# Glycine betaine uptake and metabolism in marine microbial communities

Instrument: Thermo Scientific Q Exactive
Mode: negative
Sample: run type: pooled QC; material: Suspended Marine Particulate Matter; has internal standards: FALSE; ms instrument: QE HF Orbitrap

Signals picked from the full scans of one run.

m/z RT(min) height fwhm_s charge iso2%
61.016 9.25 9.1e5 5 - -
159.905 9.25 2.7e5 4 - -
96.976 9.25 1.1e5 6 - -
172.829 9.26 9.5e5 7 - -
169.833 9.26 7.7e5 8 - -
167.836 9.26 6.3e5 7 - -
171.830 9.26 4.3e5 7 - -
182.929 9.26 4.3e5 4 - -
86.023 9.26 2.3e5 12 - -
164.034 9.26 1.3e5 8 - -
173.828 9.26 1.1e5 6 - -
61.017 9.28 4.3e5 20 - -
174.828 9.28 3.6e5 6 - -
176.825 9.28 1.3e5 6 - -
123.901 9.29 2.9e5 39 - -
346.872 9.29 1.9e5 15 - -
61.036 9.31 2.4e5 21 - -
88.003 9.31 1.9e5 69 - -
348.870 9.31 1.8e5 19 - -
101.023 9.31 1.1e5 15 - -
60.869 9.32 6.3e5 8 - -
61.027 9.32 2.9e5 13 - -
114.935 9.32 2.8e5 13 - -
150.066 9.32 2.2e5 17 - -
125.899 9.32 1.7e5 16 - -
210.059 9.32 1.5e5 24 - -
60.974 9.32 1.3e5 11 - -
100.039 9.32 1.2e5 23 - -
138.019 9.34 2.4e5 23 - -
61.037 9.34 1.3e5 14 - -
122.035 9.34 1.1e5 10 - -
115.075 9.36 5.5e5 111 - -
91.021 9.36 4.3e5 275 - -
96.056 9.36 1.1e5 11 - -
91.029 9.37 5.4e5 24 - -
61.001 9.37 5.0e5 6 - -
73.028 9.37 3.8e5 115 - -
61.026 9.37 2.4e5 6 - -
122.966 9.37 1.1e5 6 - -
214.080 9.39 1.2e5 18 - -
